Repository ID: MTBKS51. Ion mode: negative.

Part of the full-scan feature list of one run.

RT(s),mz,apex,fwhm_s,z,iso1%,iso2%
1053,572.443,2.1e1,4,-,-,-
1053,805.204,7.1e0,8,-,-,-
1054,885.682,2.1e1,9,-,-,-
1054,137.892,1.6e1,3,-,-,-
1054,760.633,1.4e1,3,-,-,-
1054,695.547,3.7e1,11,-,-,-
1054,916.677,1.8e1,3,-,-,-
1054,182.986,1.5e1,6,-,-,-
1055,213.823,1.8e1,3,-,-,-
1055,885.666,1.8e1,5,-,-,-
1055,937.632,8.1e0,5,-,-,-
1055,755.554,7.8e0,4,-,-,-
1055,132.998,7.7e0,3,-,-,-
1055,225.800,2.5e1,3,-,-,-
1055,325.189,2.2e1,7,-,-,-
1056,127.900,1.3e1,4,-,-,-
1056,685.517,3.2e1,3,-,-,-
1056,915.668,2.3e1,4,-,-,-
1056,714.174,8.1e0,6,-,-,-
1057,221.801,3.4e1,3,-,-,-
1057,671.489,1.8e1,8,-,-,-
1057,696.561,1.7e1,4,-,-,-
1057,132.928,1.3e1,2,-,-,-
1057,139.945,9.5e0,2,-,-,-
1057,129.975,7.1e0,2,-,-,-
1058,136.864,2.1e1,5,-,-,-
1058,713.177,2.1e1,2,-,-,-
1059,683.512,1.9e1,5,-,-,-
1059,755.602,1.1e1,5,-,-,-
1059,145.926,9.1e0,4,-,-,-
1059,529.428,2.8e1,5,-,-,-
1059,125.929,2.4e1,7,-,-,-
1059,135.899,2.3e1,6,-,-,-
1060,218.831,8.1e0,5,-,-,-
1060,467.330,2.5e1,2,-,-,-
1060,141.928,1.2e1,5,-,-,-
1060,816.506,7.1e0,5,-,-,-
1061,134.863,3.7e1,3,-,-,-
1061,764.585,1.9e1,7,-,-,-
1062,691.536,3.0e1,7,-,-,-
1062,872.663,1.0e1,5,-,-,-
1062,813.405,7.1e0,4,-,-,-
1062,720.486,3.3e1,3,-,-,-
1062,572.425,3.2e1,6,-,-,-
1062,135.895,2.8e1,10,-,-,-
1062,723.573,1.9e1,9,-,-,-
1063,473.250,1.6e1,7,-,-,-
1063,714.187,9.1e0,7,-,-,-
1063,339.202,2.4e1,6,-,-,-
1063,760.624,2.1e1,9,-,-,-
1063,293.181,1.3e1,4,-,-,-
1063,761.639,1.2e1,5,-,-,-
1064,807.626,2.8e1,5,-,-,-
1064,777.573,6.2e0,4,-,-,-
1064,877.641,6.1e0,4,-,-,-
1064,765.596,2.1e1,6,-,-,-
1064,118.927,1.0e1,5,-,-,-
1065,482.334,1.0e1,8,-,-,-
1065,713.188,2.1e1,5,-,-,-
1065,925.229,2.0e1,3,-,-,-
1065,452.342,1.3e1,4,-,-,-
1065,767.605,1.2e1,4,-,-,-
1066,684.495,1.6e1,6,-,-,-
1066,926.258,1.5e1,4,-,-,-
1066,150.890,1.4e1,4,-,-,-
1066,178.846,7.4e0,3,-,-,-
1068,791.636,1.0e1,3,-,-,-
1071,122.897,2.8e1,9,-,-,-
1072,190.833,2.5e1,5,-,-,-
1072,177.847,2.4e1,4,-,-,-
1073,316.734,3.9e1,3,-,-,-
1073,377.694,2.1e1,4,-,-,-
1073,165.844,2.0e1,4,-,-,-
1074,137.009,2.5e1,4,-,-,-
1074,342.734,1.9e1,3,-,-,-
1075,100.931,3.3e1,7,-,-,-
1075,103.922,3.1e1,20,-,-,-
1075,252.831,3.7e1,5,-,-,-
1075,112.985,3.3e1,2,-,-,-
1075,411.763,2.1e1,4,-,-,-
1075,130.876,2.1e1,5,-,-,-
1076,138.875,3.6e1,6,-,-,-
1076,135.902,3.5e1,4,-,-,-
1076,759.557,3.3e1,2,-,-,-
1076,755.568,2.6e1,5,-,-,-
1076,749.561,2.3e1,5,-,-,-
1076,742.575,2.3e1,7,-,-,-
1076,376.789,1.9e1,3,-,-,-
1076,137.900,1.8e1,4,-,-,-
1076,531.690,4.1e1,4,-,-,-
1077,605.675,2.9e1,4,-,-,-
1077,771.555,2.7e1,5,-,-,-
1077,364.795,2.7e1,3,-,-,-
1077,421.791,2.3e1,9,-,-,-
1077,757.571,2.2e1,6,-,-,-
1077,171.878,1.9e1,4,-,-,-
1078,527.689,3.1e1,4,-,-,-
1078,661.616,2.5e1,4,-,-,-
1078,215.868,2.3e1,9,-,-,-
1078,362.791,2.3e1,3,-,-,-
1078,412.753,2.2e1,5,-,-,-
1078,727.600,1.9e1,4,-,-,-
1078,537.711,3.6e1,11,-,-,-
1078,414.756,3.5e1,8,-,-,-
1078,625.633,3.1e1,5,1,58,-
1078,182.897,3.0e1,4,-,-,-
1078,527.709,2.8e1,4,-,-,-
1078,347.799,2.0e1,3,-,-,-
1078,219.872,2.0e1,4,-,-,-
1078,289.794,2.0e1,3,-,-,-
1078,724.635,1.8e1,4,-,-,-
1078,130.895,1.5e1,4,-,-,-
1078,145.878,1.4e1,3,-,-,-
1079,677.617,2.7e1,4,-,-,-
1079,316.805,1.6e1,5,-,-,-
1079,424.779,3.9e1,4,-,-,-
1079,566.705,3.4e1,5,-,-,-
1079,492.724,2.8e1,7,-,-,-
1079,693.612,2.3e1,5,-,-,-
1079,117.936,2.2e1,5,-,-,-
1079,467.784,2.0e1,8,-,-,-
1079,274.862,1.7e1,5,-,-,-
1079,456.766,1.7e1,4,-,-,-
1079,328.833,1.7e1,4,-,-,-
1079,502.730,1.3e1,6,-,-,-
1080,116.929,3.7e1,9,-,-,-
1080,435.732,3.0e1,4,-,-,-
1080,755.580,2.7e1,11,-,-,-
1080,342.820,2.1e1,3,-,-,-
1080,367.784,2.1e1,4,-,-,-
1080,658.648,3.6e1,11,-,-,-
1080,523.705,2.6e1,5,-,-,-
1080,844.532,8.9e0,5,-,-,-
1081,611.683,2.8e1,4,-,-,-
1081,100.935,2.4e1,7,-,-,-
1081,291.810,1.3e1,5,-,-,-
1081,435.722,2.7e1,4,-,-,-
1081,515.695,2.6e1,5,-,-,-
1081,261.867,2.0e1,7,-,-,-
1081,378.777,1.7e1,5,-,-,-
1081,130.888,1.7e1,5,-,-,-
1082,582.709,2.7e1,4,-,-,-
1082,720.602,2.3e1,3,-,-,-
1082,753.570,1.6e1,6,-,-,-
1082,388.791,1.5e1,6,-,-,-
1082,655.652,1.8e1,6,-,-,-
1082,100.953,1.7e1,3,-,-,-
1082,761.611,1.7e1,5,-,-,-
1082,677.627,1.5e1,4,-,-,-
1082,299.831,1.4e1,5,-,-,-
1082,530.699,1.1e1,3,-,-,-
1083,290.800,2.3e1,13,-,-,-
1083,362.791,1.8e1,6,-,-,-
1083,105.937,1.7e1,3,-,-,-
1083,648.664,1.6e1,4,-,-,-
1083,264.873,1.3e1,8,-,-,-
1083,322.836,9.1e0,4,-,-,-
1083,671.647,3.9e1,5,-,-,-
1083,568.729,2.3e1,4,-,-,-
1083,560.687,2.0e1,3,-,-,-
1083,800.585,1.8e1,4,-,-,-
1083,784.576,1.6e1,4,-,-,-
1083,318.796,1.1e1,7,-,-,-
1083,794.531,1.1e1,4,-,-,-
1084,363.793,1.4e1,4,-,-,-
1084,424.785,3.9e1,10,1,24,-
1084,525.722,3.6e1,5,-,-,-
1084,521.721,1.9e1,5,-,-,-
1084,395.775,1.3e1,4,-,-,-
1084,103.951,1.0e1,6,-,-,-
1085,716.641,3.0e1,6,-,-,-
1085,319.798,1.5e1,5,-,-,-
1085,689.644,1.2e1,6,-,-,-
1085,206.973,9.1e0,3,-,-,-
1085,134.868,1.3e1,6,-,-,-
1085,422.788,1.3e1,4,-,-,-
1085,134.989,1.0e1,8,-,-,-
1085,299.822,9.0e0,5,-,-,-
1085,333.792,7.5e0,4,-,-,-
1086,538.712,1.6e1,5,-,-,-
1086,672.636,1.1e1,5,-,-,-
1086,420.792,3.2e1,5,-,-,-
1086,435.728,1.6e1,5,-,-,-
1086,551.703,6.5e0,5,-,-,-
1086,114.947,5.1e0,4,-,-,-
1087,420.784,3.0e1,7,-,-,-
1087,365.786,1.3e1,10,-,-,-
1087,183.019,2.1e1,6,-,-,-
1087,150.914,1.5e1,3,-,-,-
1087,580.717,1.2e1,6,-,-,-
1088,219.873,1.4e1,6,-,-,-
1088,171.875,1.0e1,3,-,-,-
1088,206.960,9.1e0,3,-,-,-
1088,447.724,9.1e0,5,-,-,-
1089,336.863,2.3e1,7,-,-,-
1089,554.712,1.6e1,4,-,-,-
1089,105.933,1.1e1,6,-,-,-
1089,412.766,9.1e0,5,-,-,-
1089,344.859,9.1e0,3,-,-,-
1089,607.665,8.4e0,4,-,-,-
1089,147.936,5.1e0,6,-,-,-
1089,350.786,5.1e0,5,-,-,-
1089,118.946,4.1e0,6,-,-,-
1089,116.932,2.4e1,7,-,-,-
1089,515.706,6.9e0,5,-,-,-
1090,364.793,3.2e1,7,-,-,-
1090,582.693,1.5e1,7,-,-,-
1090,577.681,6.1e0,5,-,-,-
1090,605.678,1.9e1,3,-,-,-
1090,206.916,4.1e0,6,-,-,-
1091,566.706,1.6e1,3,-,-,-
1091,771.594,9.6e0,5,-,-,-
1091,760.578,7.4e0,3,-,-,-
1091,318.803,5.9e0,4,-,-,-
1091,627.645,8.1e0,4,-,-,-
1092,453.783,3.2e1,5,-,-,-
1092,525.717,2.0e1,4,-,-,-
1092,609.676,1.1e1,4,-,-,-
1092,570.717,3.6e1,6,-,-,-
1092,422.800,9.1e0,4,-,-,-
1092,216.867,8.1e0,2,-,-,-
1093,352.851,4.1e1,8,-,-,-
1093,186.878,7.1e0,3,-,-,-
1093,135.903,6.1e0,4,-,-,-
1093,180.897,1.2e1,3,-,-,-
1093,289.799,7.1e0,3,-,-,-
1094,424.781,1.9e1,3,-,-,-
1094,290.794,1.1e1,4,-,-,-
1094,576.649,8.4e0,6,-,-,-
1094,513.708,4.4e0,3,-,-,-
1094,175.848,9.1e0,4,-,-,-
1094,115.919,7.1e0,6,-,-,-
1094,156.897,5.2e0,5,-,-,-
1094,650.616,5.1e0,3,-,-,-
1095,334.788,2.4e1,4,-,-,-
1095,206.974,1.2e1,7,-,-,-
1095,508.708,8.1e0,3,-,-,-
1095,116.929,1.8e1,8,-,-,-
1095,613.700,9.1e0,5,-,-,-
1095,178.977,8.7e0,3,-,-,-
1096,151.924,6.1e0,5,-,-,-
1096,336.852,2.1e1,4,-,-,-
1096,716.660,1.5e1,3,-,-,-
1096,100.937,1.4e1,4,-,-,-
1097,261.870,1.3e1,7,-,-,-
1097,570.711,2.4e1,4,-,-,-
1098,364.794,2.0e1,4,-,-,-
1098,178.980,1.1e1,7,-,-,-
1098,183.017,1.8e1,6,-,-,-
1099,162.939,7.3e0,3,-,-,-
1099,105.935,7.1e0,5,-,-,-
1099,117.935,7.1e0,4,-,-,-
1099,459.763,5.1e0,3,-,-,-
1099,172.873,9.1e0,5,-,-,-
1099,535.709,8.1e0,2,-,-,-
1099,663.650,4.1e0,4,-,-,-
1100,174.882,2.7e1,12,-,-,-
1100,352.861,2.3e1,7,-,-,-
1100,424.775,1.5e1,5,-,-,-
1100,134.988,1.1e1,6,-,-,-
1100,100.956,7.1e0,5,-,-,-
1100,638.626,4.9e0,5,-,-,-
1100,207.838,4.1e0,4,-,-,-
1100,346.805,2.0e0,5,-,-,-
1101,262.864,3.0e1,3,-,-,-
1101,145.927,1.5e1,5,-,-,-
1101,420.787,1.5e1,6,-,-,-
1101,218.869,2.6e1,10,-,-,-
1101,455.789,8.1e0,5,-,-,-
1101,230.864,6.1e0,6,-,-,-
1102,465.752,9.1e0,5,-,-,-
1102,319.806,8.8e0,6,-,-,-
1102,496.716,8.1e0,5,-,-,-
1102,217.863,3.1e1,10,-,-,-
1102,171.873,8.1e0,5,-,-,-
1102,132.867,6.1e0,4,-,-,-
1103,453.782,1.7e1,4,-,-,-
1103,171.879,9.1e0,5,-,-,-
1103,350.818,9.1e0,4,-,-,-
1103,429.818,3.0e0,3,-,-,-
1103,162.897,1.0e1,4,-,-,-
1103,136.908,8.1e0,8,-,-,-
1103,406.759,5.7e0,4,-,-,-
1104,134.993,9.1e0,4,-,-,-
1104,496.716,8.1e0,5,-,-,-
1104,611.685,6.1e0,2,-,-,-
1104,186.878,5.2e0,2,-,-,-
1104,445.766,3.0e0,3,-,-,-
1105,153.907,3.0e0,4,-,-,-
1105,142.939,5.1e0,3,-,-,-
1105,147.941,5.1e0,4,-,-,-
1106,101.941,7.7e0,10,-,-,-
1106,118.991,5.8e0,4,-,-,-
1106,103.949,4.1e0,3,-,-,-
1106,626.662,3.3e0,4,-,-,-
1106,538.726,3.0e0,4,-,-,-
1106,369.754,3.0e0,4,-,-,-
1106,262.857,2.2e1,6,-,-,-
1106,160.899,9.7e0,5,-,-,-
1106,657.712,3.0e0,3,-,-,-
1107,294.827,6.1e0,4,-,-,-
1107,162.893,8.1e0,3,-,-,-
1107,129.879,7.1e0,5,-,-,-
1107,182.898,4.1e0,5,-,-,-
1108,576.662,4.3e0,5,-,-,-
1108,695.631,4.1e0,3,-,-,-
1108,214.822,2.0e0,4,-,-,-
1108,116.929,1.6e1,24,-,-,-
1108,128.936,6.1e0,4,-,-,-
1108,332.806,2.0e0,2,-,-,-
1109,175.864,7.1e0,2,-,-,-
1109,577.698,3.0e0,6,-,-,-
1109,554.739,3.0e0,4,-,-,-
1109,485.709,3.0e0,5,-,-,-
1109,470.754,3.0e0,4,-,-,-
1109,320.793,3.0e0,4,-,-,-
1109,453.779,1.3e1,3,-,-,-
1109,364.813,1.0e1,3,-,-,-
1109,220.869,3.0e0,4,-,-,-
1109,434.710,2.0e0,4,-,-,-
1110,173.873,3.8e1,8,-,-,-
1110,183.018,2.3e1,5,-,-,-
1110,206.974,1.6e1,8,-,-,-
1110,331.813,4.1e0,4,-,-,-
1110,259.863,3.0e0,5,-,-,-
1111,290.798,6.6e0,6,-,-,-
1111,495.733,3.0e0,5,-,-,-
1112,145.932,1.5e1,9,-,-,-
1112,183.014,1.5e1,5,-,-,-
1112,420.804,8.1e0,4,-,-,-
1112,270.843,4.1e0,4,-,-,-
1112,544.741,3.0e0,6,-,-,-
1112,487.714,2.0e0,4,-,-,-
1112,146.891,9.1e0,9,-,-,-
1113,467.752,5.1e0,3,-,-,-
1113,159.913,3.0e0,4,-,-,-
1113,114.944,2.0e0,4,-,-,-
1113,602.667,2.0e0,4,-,-,-
1113,118.991,7.1e0,6,-,-,-
1113,378.772,3.0e0,3,-,-,-
1113,605.681,3.0e0,5,-,-,-
1114,162.892,1.2e1,4,-,-,-
1114,251.855,5.1e0,7,-,-,-
1114,712.583,4.1e0,4,-,-,-
1114,503.734,2.0e0,3,-,-,-
1114,362.788,5.1e0,4,-,-,-
1114,136.922,4.1e0,3,-,-,-
1115,162.984,1.4e1,5,-,-,-
1116,134.989,1.6e1,4,-,-,-
1116,158.892,9.7e0,5,-,-,-
1116,103.919,1.1e1,13,-,-,-
1116,428.763,2.0e0,4,-,-,-
1117,130.891,7.0e0,4,-,-,-
1117,229.022,6.1e0,3,-,-,-
1117,105.938,6.1e0,3,-,-,-
1117,118.949,4.1e0,4,-,-,-
1118,152.899,1.3e1,7,-,-,-
1118,294.835,5.1e0,7,-,-,-
1118,190.927,3.0e1,9,-,-,-
1118,118.994,9.5e0,4,-,-,-
1119,173.873,2.6e1,10,-,-,-
1119,162.897,1.4e1,3,-,-,-
1119,101.941,6.8e0,4,-,-,-
1120,164.900,8.1e0,3,-,-,-
1120,421.770,4.1e0,4,-,-,-
1121,143.899,3.0e0,5,-,-,-
1121,183.016,1.5e1,5,-,-,-
1121,100.932,4.1e0,5,-,-,-
1122,129.938,2.0e0,4,-,-,-
1123,128.927,6.1e0,4,-,-,-
1123,290.794,5.1e0,5,-,-,-
1123,235.936,4.1e0,5,-,-,-
1123,475.823,2.0e0,6,-,-,-
1123,147.937,4.1e0,5,-,-,-
1124,217.862,2.1e1,7,-,-,-
1125,183.020,1.1e1,4,-,-,-
1125,469.785,1.0e1,6,-,-,-
1125,134.873,4.1e0,4,-,-,-
1125,100.956,5.1e0,2,-,-,-
1126,134.990,1.5e1,3,-,-,-
1126,421.779,5.1e0,5,-,-,-
1126,162.942,2.0e0,4,-,-,-
1126,475.823,2.0e0,6,-,-,-
1126,206.975,2.4e1,6,-,-,-
1126,174.883,1.2e1,6,-,-,-
1126,118.995,9.1e0,6,-,-,-
1126,129.880,7.1e0,2,-,-,-
1126,159.902,7.1e0,4,-,-,-
1127,146.942,2.6e1,4,-,-,-
1127,180.898,7.1e0,5,-,-,-
1127,379.791,5.1e0,7,-,-,-
1127,145.930,1.5e1,6,-,-,-
1127,424.792,8.1e0,3,-,-,-
1128,150.914,1.1e1,3,-,-,-
1128,164.891,5.1e0,2,-,-,-
1128,494.697,3.0e0,4,-,-,-
1128,263.868,1.7e1,5,-,-,-
1129,162.896,1.8e1,9,-,-,-
1129,101.939,6.1e0,4,-,-,-
1129,611.140,3.0e0,5,-,-,-
